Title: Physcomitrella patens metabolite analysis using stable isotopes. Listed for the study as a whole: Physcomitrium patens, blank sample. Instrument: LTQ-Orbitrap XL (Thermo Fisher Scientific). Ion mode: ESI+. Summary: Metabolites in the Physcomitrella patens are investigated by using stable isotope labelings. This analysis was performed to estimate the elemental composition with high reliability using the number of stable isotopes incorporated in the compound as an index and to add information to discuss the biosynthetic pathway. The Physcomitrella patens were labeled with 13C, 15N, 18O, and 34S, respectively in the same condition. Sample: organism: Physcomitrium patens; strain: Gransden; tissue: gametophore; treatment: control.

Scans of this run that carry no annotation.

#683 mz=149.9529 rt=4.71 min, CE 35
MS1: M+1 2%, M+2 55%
106.038; 100

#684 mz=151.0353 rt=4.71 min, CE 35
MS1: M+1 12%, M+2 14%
112.071; 100 / 109.070; 9 / 129.955; 6

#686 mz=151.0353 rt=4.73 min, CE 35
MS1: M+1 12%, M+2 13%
110.059; 100 / 111.038; 8 / 127.901; 6 / 106.041; 6

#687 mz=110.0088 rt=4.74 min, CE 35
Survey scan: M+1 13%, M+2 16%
82.090; 100 / 69.075; 36

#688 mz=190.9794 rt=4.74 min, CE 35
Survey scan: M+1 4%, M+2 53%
149.992; 100

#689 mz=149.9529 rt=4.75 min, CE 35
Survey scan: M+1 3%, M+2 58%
106.021; 100 / 108.964; 4

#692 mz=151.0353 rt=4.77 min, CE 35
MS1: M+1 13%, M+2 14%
110.030; 100 / 111.077; 10 / 106.021; 8 / 127.944; 6 / 108.059; 4

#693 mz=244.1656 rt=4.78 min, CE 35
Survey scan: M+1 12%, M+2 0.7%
227.253; 100 / 175.215; 12 / 201.129; 9 / 158.093; 6 / 215.202; 4

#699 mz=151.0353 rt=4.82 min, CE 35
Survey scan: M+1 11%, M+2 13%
110.054; 100 / 128.093; 5

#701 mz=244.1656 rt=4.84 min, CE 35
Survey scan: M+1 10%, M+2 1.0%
227.163; 100 / 226.115; 11 / 175.178; 7 / 201.115; 7 / 158.204; 5

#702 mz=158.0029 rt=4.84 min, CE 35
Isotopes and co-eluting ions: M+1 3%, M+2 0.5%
117.044; 100 / 107.102; 29

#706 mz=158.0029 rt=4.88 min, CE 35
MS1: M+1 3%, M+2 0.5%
117.041; 100 / 107.049; 30

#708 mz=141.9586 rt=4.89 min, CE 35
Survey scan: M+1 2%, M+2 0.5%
98.031; 100 / 113.966; 10

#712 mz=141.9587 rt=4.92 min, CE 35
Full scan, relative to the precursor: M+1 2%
98.058; 100 / 113.986; 11

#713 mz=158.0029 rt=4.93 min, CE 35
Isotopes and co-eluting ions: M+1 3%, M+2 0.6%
117.036; 100 / 107.040; 27

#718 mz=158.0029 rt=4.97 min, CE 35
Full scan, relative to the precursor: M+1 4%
117.012; 100 / 107.054; 31

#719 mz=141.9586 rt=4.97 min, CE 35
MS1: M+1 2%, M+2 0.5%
98.049; 100 / 113.967; 10

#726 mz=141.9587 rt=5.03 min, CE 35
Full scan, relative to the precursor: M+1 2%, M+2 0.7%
98.073; 100 / 113.984; 11

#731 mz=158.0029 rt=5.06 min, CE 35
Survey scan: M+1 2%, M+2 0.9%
117.053; 100 / 107.048; 30

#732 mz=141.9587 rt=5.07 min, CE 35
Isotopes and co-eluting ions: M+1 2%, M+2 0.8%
98.038; 100 / 114.049; 11

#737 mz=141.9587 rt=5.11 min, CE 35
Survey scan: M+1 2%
98.042; 100 / 114.024; 11

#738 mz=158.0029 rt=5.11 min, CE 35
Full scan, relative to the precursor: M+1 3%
117.011; 100 / 107.034; 29

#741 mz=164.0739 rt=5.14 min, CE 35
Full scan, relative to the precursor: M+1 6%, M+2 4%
145.984; 100 / 102.874; 18 / 136.050; 15 / 155.030; 9 / 135.057; 5

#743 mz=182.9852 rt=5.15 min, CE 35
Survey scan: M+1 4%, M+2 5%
141.994; 100

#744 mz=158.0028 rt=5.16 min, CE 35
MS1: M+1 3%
117.018; 100 / 107.044; 34

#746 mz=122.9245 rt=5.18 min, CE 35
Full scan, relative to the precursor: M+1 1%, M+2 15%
102.097; 100 / 95.072; 24 / 109.855; 18 / 115.056; 7 / 107.145; 6 / 104.088; 5 / 83.116; 5

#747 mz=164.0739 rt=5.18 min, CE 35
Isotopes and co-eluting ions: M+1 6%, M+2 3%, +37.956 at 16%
102.115; 100

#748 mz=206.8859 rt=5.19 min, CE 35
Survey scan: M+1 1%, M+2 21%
123.069; 100

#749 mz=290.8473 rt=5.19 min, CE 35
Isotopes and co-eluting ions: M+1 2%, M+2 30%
206.864; 100

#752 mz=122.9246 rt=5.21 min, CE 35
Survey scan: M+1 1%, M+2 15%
95.340; 100 / 88.120; 98 / 104.309; 85 / 110.715; 67 / 103.241; 63 / 113.975; 55 / 82.252; 49 / 98.093; 38 / 81.412; 17

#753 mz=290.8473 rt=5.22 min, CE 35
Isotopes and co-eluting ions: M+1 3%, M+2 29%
206.857; 100

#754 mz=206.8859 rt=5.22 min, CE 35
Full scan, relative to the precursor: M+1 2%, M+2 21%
122.969; 100

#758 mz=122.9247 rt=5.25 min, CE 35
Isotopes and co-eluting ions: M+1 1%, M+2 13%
81.216; 100

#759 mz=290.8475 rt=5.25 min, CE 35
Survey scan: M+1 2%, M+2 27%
206.862; 100

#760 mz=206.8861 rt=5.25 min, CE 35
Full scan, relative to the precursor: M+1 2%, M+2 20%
123.027; 100

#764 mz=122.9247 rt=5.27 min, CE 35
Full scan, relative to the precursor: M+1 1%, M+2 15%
95.235; 100 / 88.271; 41 / 81.236; 37

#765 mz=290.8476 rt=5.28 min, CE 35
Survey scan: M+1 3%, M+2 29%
206.891; 100

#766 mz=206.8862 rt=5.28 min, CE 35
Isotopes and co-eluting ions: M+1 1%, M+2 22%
122.998; 100

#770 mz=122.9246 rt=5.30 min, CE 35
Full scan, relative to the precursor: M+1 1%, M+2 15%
79.308; 100 / 88.208; 19

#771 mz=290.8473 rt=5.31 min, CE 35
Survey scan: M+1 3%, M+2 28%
206.842; 100
